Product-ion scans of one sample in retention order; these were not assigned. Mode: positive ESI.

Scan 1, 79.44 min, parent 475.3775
85.073;581
141.108;1658
155.077;783
237.133;934
238.087;607
239.117;847
289.047;1805
303.238;1650
307.166;1367
317.177;1188
321.222;768
335.295;517
363.274;1506
415.474;613
417.352;1424
419.238;9999
457.387;5439
458.361;1805

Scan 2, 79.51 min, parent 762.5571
100.112;9999
125.000;255
184.073;9984
185.077;366
495.266;812
551.328;1490
607.391;1009
663.456;283

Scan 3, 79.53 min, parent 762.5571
184.041;1808
607.404;832
663.505;9999
664.453;235
743.925;202
744.779;826
745.753;279

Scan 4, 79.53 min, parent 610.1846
100.112;921
147.066;431
149.045;5102
167.055;918
221.084;5473
225.043;732
239.095;2873
266.999;1210
268.979;420
281.051;2849
283.263;1963
285.010;9999
299.062;4099
344.977;1686
355.070;9438
400.985;2551
415.037;579
418.995;1593

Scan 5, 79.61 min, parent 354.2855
103.026;9999
175.031;6943
336.406;868
337.213;3061

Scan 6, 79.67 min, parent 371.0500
111.111;478
128.997;2573
146.976;1839
195.015;2003
241.058;2315
259.136;7924
268.246;697
269.051;610
295.022;1116
310.311;538
311.091;1594
313.198;601
329.011;9999
330.027;432
335.272;440
353.263;4087
354.269;614
355.090;5878

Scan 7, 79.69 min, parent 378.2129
99.080;1517
101.118;748
113.130;1321
115.089;976
137.127;777
248.212;1053
280.169;788
291.173;677
315.229;687
318.302;1719
319.167;1863
334.280;787
336.221;1047
342.197;1127
343.238;1887
359.330;1156
360.295;9999
361.280;5385

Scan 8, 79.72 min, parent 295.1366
109.073;327
123.053;871
137.140;421
149.141;716
177.124;409
181.043;510
207.078;581
209.070;309
235.144;1266
237.052;8383
237.771;664
241.196;370
249.201;553
253.209;626
259.215;974
267.229;558
277.131;9999
278.206;707

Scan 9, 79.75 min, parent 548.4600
305.172;1011
306.226;1250
341.392;710
418.316;1636
448.407;1876
449.407;3430
460.415;1011
474.750;878
475.421;1594
487.886;798
488.508;1589
489.504;1568
490.336;1725
491.242;978
492.718;911
513.275;897
530.365;9999
531.402;6669

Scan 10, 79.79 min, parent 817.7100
183.989;9999
184.990;1531
186.085;369
609.456;204
676.693;338
687.427;307
757.218;404
757.853;546
758.739;264
759.692;430
773.047;330
775.968;213
781.835;368
799.644;3862
800.720;1096

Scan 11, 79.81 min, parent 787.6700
184.005;9999
185.007;600
393.377;311
543.320;278
657.610;251
673.493;256
699.697;359
711.919;280
725.726;307
727.722;674
728.617;510
729.612;742
741.796;275
745.811;403
751.699;312
769.109;674
769.786;5058
770.681;1017

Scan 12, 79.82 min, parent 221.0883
90.953;266
102.953;538
104.968;1214
116.968;856
118.984;9999
132.999;589
136.994;208
160.927;253
161.031;5551
179.041;1979
221.088;8866

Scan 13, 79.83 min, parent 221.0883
109.106;325
119.084;507
121.128;676
123.047;1072
133.037;918
137.108;368
139.080;388
147.083;388
150.978;535
161.039;4587
165.152;731
175.156;2442
179.117;1505
179.920;463
185.111;450
193.164;1376
203.121;9999
203.774;1291

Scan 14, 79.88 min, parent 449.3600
85.103;2993
99.070;2477
141.033;7709
142.070;6752
143.128;1577
149.008;747
289.063;3991
290.085;9359
291.100;9999
307.198;947
308.186;2939
309.170;3608
389.302;1686
391.266;939
413.439;855
431.353;6967
432.407;1625
449.359;2800

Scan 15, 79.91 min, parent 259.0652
109.144;507
149.142;650
156.951;1289
162.157;510
175.113;1066
177.085;812
185.169;620
199.196;3513
201.078;1537
202.069;710
213.072;538
215.079;669
217.019;3149
224.068;629
228.982;719
231.272;700
241.194;9999
242.198;2084

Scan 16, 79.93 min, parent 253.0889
100.112;812
108.927;7031
109.101;373
116.968;830
123.080;269
126.937;1404
132.963;2118
149.132;420
150.973;428
168.984;9999
177.127;284
193.159;285
195.036;752
195.100;296
211.031;2055
211.153;280
217.158;370
235.166;378

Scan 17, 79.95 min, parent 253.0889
100.067;247
111.062;221
123.108;416
137.115;268
151.109;286
168.978;892
177.141;369
179.091;456
181.043;209
193.066;1697
195.055;2479
197.101;389
210.988;9999
217.104;1249
225.227;230
235.164;5571
236.045;394

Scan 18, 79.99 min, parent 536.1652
100.112;566
149.045;5229
167.056;1206
221.084;1279
223.063;1059
225.043;327
239.095;573
281.052;7348
299.062;9999
320.919;285
326.966;442
341.018;805
344.977;2245
358.845;352
359.029;1520
415.037;4392
417.858;1110
476.871;996

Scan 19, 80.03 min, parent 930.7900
262.985;738
576.623;1745
594.553;3094
603.739;1640
618.452;814
631.750;1796
747.896;936
780.873;757
784.751;1890
799.664;687
828.739;823
856.590;1030
869.610;978
871.016;2380
871.726;1328
872.907;991
912.972;9999
913.839;3592

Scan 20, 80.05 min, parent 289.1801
106.131;4414
107.144;1625
109.118;720
205.088;865
215.170;772
217.150;555
219.052;615
228.284;1194
229.046;5068
230.071;1362
231.167;1632
243.257;1095
247.182;1055
253.292;1047
254.223;617
261.229;607
271.255;9999
272.213;2702

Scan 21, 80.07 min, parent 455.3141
267.068;420
295.057;337
307.164;244
315.152;327
323.192;258
325.249;364
356.172;377
367.284;254
381.242;266
395.150;941
397.269;367
399.211;529
409.424;225
413.330;304
419.303;332
437.397;3506
438.400;1118
455.317;9999

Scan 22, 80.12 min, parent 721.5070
100.112;1456
113.056;392
131.924;397
181.084;430
184.073;9999
185.077;1181
247.209;360
256.709;373
292.166;333
294.996;372
314.009;425
382.763;433
403.995;394
485.714;339
669.264;411

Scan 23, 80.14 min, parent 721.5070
184.013;2179
391.241;759
463.463;854
485.414;700
533.409;895
575.131;1045
589.465;1097
591.402;1607
595.391;903
597.520;1282
623.615;1322
647.560;1612
661.536;4736
662.427;986
663.474;2118
664.608;890
703.502;9999
704.643;3244

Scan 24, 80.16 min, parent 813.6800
184.021;9999
628.631;1089
753.781;281
754.761;315
755.856;259
794.879;369
795.768;3391
796.697;333

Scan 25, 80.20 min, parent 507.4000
225.036;395
307.252;334
335.206;391
419.444;644
431.279;381
433.369;607
445.540;573
447.351;2203
448.383;1088
449.319;886
450.094;1639
460.675;373
461.420;1662
462.365;9799
463.412;416
471.450;1379
489.462;9999
499.146;370

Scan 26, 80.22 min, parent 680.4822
311.255;281
547.502;263
568.450;336
606.543;622
608.480;596
620.631;768
622.559;394
623.345;455
624.475;2820
627.104;779
634.780;273
636.776;315
644.767;360
645.636;287
646.457;327
662.487;9999
663.451;3508
664.387;307

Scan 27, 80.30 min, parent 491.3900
333.222;423
392.266;671
403.313;1444
415.379;476
417.377;731
429.435;413
431.387;2099
433.319;1451
434.318;381
435.225;1708
445.356;658
447.339;465
449.926;928
455.314;917
463.469;418
473.350;9999
474.443;1094
483.000;843

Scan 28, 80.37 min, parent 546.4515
447.359;9999
486.334;412
488.483;220
511.407;501
527.579;225
528.568;1123
529.511;2474

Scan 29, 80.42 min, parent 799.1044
184.028;2399
429.092;1105
525.534;1001
553.346;811
605.331;763
657.648;1502
711.643;942
725.681;803
738.947;2783
739.639;6996
740.681;2934
741.580;1202
755.535;1111
756.524;1195
763.846;1372
780.677;5087
781.662;9999
782.702;1358

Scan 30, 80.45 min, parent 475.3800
141.136;850
237.106;1107
238.073;856
239.057;795
289.034;2495
303.224;1485
307.178;1551
317.180;1457
321.091;849
335.110;1014
363.250;1190
415.260;1363
417.289;964
419.233;9999
439.476;1027
457.333;7797
458.282;1822
475.383;4814

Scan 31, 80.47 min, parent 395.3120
95.118;581
109.077;600
111.070;532
123.069;829
125.097;471
137.124;604
151.066;788
165.048;765
179.147;527
191.171;533
193.109;912
207.151;554
335.190;2093
337.333;612
349.286;546
359.274;1743
377.273;9999
378.351;941

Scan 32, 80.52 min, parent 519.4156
313.248;795
387.237;662
419.409;723
420.347;1034
443.291;548
445.308;626
457.469;556
459.382;1046
460.491;1022
461.353;2001
462.430;651
474.364;917
477.437;649
483.405;1521
500.548;671
501.476;9999
502.433;1697
503.162;809

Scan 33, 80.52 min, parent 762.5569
100.112;9999
184.073;8910
185.077;342
495.266;961
551.328;1546
607.391;1138
663.452;278

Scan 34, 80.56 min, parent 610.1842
100.112;803
149.045;4763
167.056;983
221.084;5439
225.043;565
239.095;2707
266.999;1488
268.978;531
281.051;3174
283.263;1820
285.010;9999
299.062;4790
326.967;399
344.976;1766
355.070;9525
400.984;2315
415.035;678
418.995;1700

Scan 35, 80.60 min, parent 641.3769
195.025;2058
255.285;1451
283.305;2426
311.367;1303
312.320;906
459.303;1580
542.273;1188
547.365;959
567.361;2837
581.516;2606
583.542;5376
597.460;882
599.233;995
605.426;1284
606.463;1329
622.900;2222
623.601;9999
624.496;3930

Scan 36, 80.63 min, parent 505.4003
225.162;499
281.102;620
283.043;613
307.275;886
361.378;742
415.287;663
431.322;751
443.511;553
445.385;1354
447.233;2059
448.121;950
460.523;484
463.368;544
469.328;632
486.501;1081
487.478;9999
488.401;1638
497.018;1131

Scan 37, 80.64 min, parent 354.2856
103.066;9999
175.082;6493
336.392;661
337.256;3083

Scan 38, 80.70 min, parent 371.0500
128.957;2649
147.011;1788
195.001;1971
239.159;388
241.134;2285
255.171;466
259.165;6396
268.243;679
283.060;352
294.898;1285
311.118;1376
313.186;612
328.959;9999
329.769;338
352.271;707
353.169;3877
354.200;691
355.059;4751

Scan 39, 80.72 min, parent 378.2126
99.083;1025
111.002;898
113.075;940
123.107;1172
141.057;812
248.128;1246
251.204;778
301.285;1080
315.199;819
318.044;1776
319.171;1710
320.130;1498
321.246;841
333.253;1178
336.188;942
359.434;1219
360.285;9999
361.175;6381

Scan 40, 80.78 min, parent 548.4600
305.261;967
306.154;2100
417.339;1249
418.307;1850
449.464;5040
460.557;1254
461.536;945
475.514;3044
487.305;1042
488.382;1510
489.358;824
490.321;962
502.318;985
512.751;915
513.491;845
530.518;9999
531.445;4063
539.650;1124

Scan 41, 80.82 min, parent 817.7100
183.985;9999
184.970;1745
186.050;758
559.500;285
619.417;307
632.626;732
643.614;299
676.579;362
687.498;355
743.625;507
757.005;579
757.787;684
758.574;315
759.744;617
781.847;420
798.616;648
799.753;3906
800.669;860

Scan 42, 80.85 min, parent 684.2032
100.112;624
149.045;3186
167.055;592
221.084;3686
223.063;407
225.043;3203
239.095;1958
281.051;1167
285.010;2196
299.061;1567
341.018;6088
355.070;5141
359.029;9999
400.986;964
418.996;602
429.089;2435
475.003;449
569.401;616

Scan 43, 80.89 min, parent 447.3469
85.098;1620
99.081;1236
141.044;6391
148.950;593
289.074;9999
307.171;3076

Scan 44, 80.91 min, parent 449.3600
85.113;2815
99.048;1755
100.089;1290
141.102;8446
142.086;5873
143.080;1645
289.099;3596
290.174;9750
291.122;9999
308.175;2942
309.195;3652
361.347;903
389.374;1991
391.302;885
413.372;942
431.337;8671
432.279;1385
433.171;1186

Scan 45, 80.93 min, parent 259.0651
123.078;1070
156.940;1046
171.199;1081
175.099;1072
185.145;1243
189.145;1211
198.179;1484
199.171;3576
201.131;1361
203.162;964
213.136;1411
217.076;4860
223.216;943
225.184;1330
227.216;1010
231.227;743
241.066;9999
242.244;2112

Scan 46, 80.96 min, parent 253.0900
95.086;231
100.112;599
108.927;4772
109.101;270
116.968;528
123.081;311
126.937;1214
132.963;1618
149.132;299
150.974;520
168.984;9999
179.068;232
195.036;703
195.101;330
211.031;2293
211.153;257
217.158;319
235.167;424

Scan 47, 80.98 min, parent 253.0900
111.142;328
123.110;298
137.070;309
151.167;336
168.947;825
177.131;258
179.233;385
193.047;1116
193.978;293
195.013;2462
197.132;372
207.201;867
210.190;351
211.038;9999
217.210;1429
225.195;576
235.169;5278
236.154;456

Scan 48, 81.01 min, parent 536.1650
100.112;543
147.066;341
149.045;5488
167.056;1186
221.085;1195
223.064;1061
225.043;416
239.096;616
281.052;7363
299.062;9999
320.921;275
326.966;651
341.019;1041
344.977;2202
359.029;1500
415.037;4357
417.858;1008
476.871;1072

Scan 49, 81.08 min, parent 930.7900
557.476;1693
594.621;5400
599.568;911
606.682;904
631.607;2751
633.810;1378
647.967;949
784.802;944
799.404;998
856.901;960
870.808;3776
871.786;2763
895.018;2029
895.895;884
896.641;976
899.005;1173
912.928;9999
914.018;3177

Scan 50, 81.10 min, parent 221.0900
90.953;77
102.953;144
104.968;360
116.968;206
118.984;3259
132.999;194
136.994;96
160.927;196
161.031;2917
179.041;886
221.088;9999

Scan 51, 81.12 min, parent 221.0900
118.971;366
121.032;381
123.146;204
125.124;435
147.167;251
148.042;220
151.196;563
161.044;3069
162.050;236
163.121;1532
165.148;1165
175.156;610
179.178;1167
180.166;507
185.183;386
203.158;9999
204.116;326

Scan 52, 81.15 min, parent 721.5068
100.112;747
106.849;337
123.042;408
126.124;327
181.844;443
184.073;9999
185.077;1032
189.095;345
333.318;424
346.241;350
374.364;375
487.068;428
611.326;493

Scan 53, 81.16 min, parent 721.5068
184.096;2732
443.230;1058
505.465;776
527.346;1140
533.279;1718
544.775;794
573.485;978
591.381;2471
597.495;856
623.683;976
633.646;831
661.470;6927
662.359;905
663.619;893
664.567;831
676.665;1210
703.534;9999
704.634;2398

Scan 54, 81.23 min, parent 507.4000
323.252;386
377.413;399
389.353;365
394.873;565
419.470;577
445.464;463
447.263;2575
448.306;1412
449.290;1271
450.092;2125
461.434;2158
462.379;8891
471.482;1406
472.454;366
488.588;469
489.462;9999
490.322;1636
499.382;414

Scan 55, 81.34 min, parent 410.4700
100.126;1057
217.001;9434
278.943;737
283.161;460
311.102;1099
323.238;455
350.279;2334
351.223;994
352.249;1512
353.205;753
364.417;524
368.150;493
369.234;975
374.318;1117
375.335;602
392.270;9999
393.295;4368
394.200;509

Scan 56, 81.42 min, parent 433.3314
85.088;3515
99.035;1621
127.047;5888
141.013;6762
148.977;2348
208.945;449
210.916;614
275.076;9120
289.051;9999
293.152;3103
307.145;2324
318.837;880
320.884;5981
321.940;443
322.888;3776
373.240;453
415.337;2563
416.243;560

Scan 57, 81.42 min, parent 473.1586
100.112;482
101.116;206
103.076;998
116.968;1527
123.042;294
137.058;222
167.155;322
195.036;9999
195.099;234
237.083;3718
267.121;395
296.946;238
313.162;253
325.165;290
361.157;1001
399.202;233
417.219;1219

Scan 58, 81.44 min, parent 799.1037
100.113;1460
113.919;469
114.969;438
125.152;532
146.982;1332
184.073;9999
253.124;542
255.153;632
274.848;504
297.075;556
314.926;1015
370.302;511
408.396;484
429.065;2571
440.922;528
551.069;590
590.656;507
739.556;963

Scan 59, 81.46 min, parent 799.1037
184.128;1765
537.488;838
547.607;1071
605.137;1344
657.761;942
669.595;1035
711.510;1243
725.576;1231
734.752;838
738.692;2593
739.727;9999
740.634;4551
741.495;1012
755.527;2482
763.318;1310
765.756;1233
780.719;4650
781.759;9192

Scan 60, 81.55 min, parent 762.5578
100.112;9999
184.073;8427
185.077;307
495.266;788
551.329;1443
607.392;1207
663.453;271

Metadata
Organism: Mus musculus
MS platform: LTQ Orbitrap Velos
Study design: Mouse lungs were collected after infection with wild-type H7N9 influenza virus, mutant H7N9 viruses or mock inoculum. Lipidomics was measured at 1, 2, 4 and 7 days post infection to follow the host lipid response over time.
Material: lung
Method: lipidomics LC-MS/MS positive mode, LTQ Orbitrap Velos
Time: 4 days
Title: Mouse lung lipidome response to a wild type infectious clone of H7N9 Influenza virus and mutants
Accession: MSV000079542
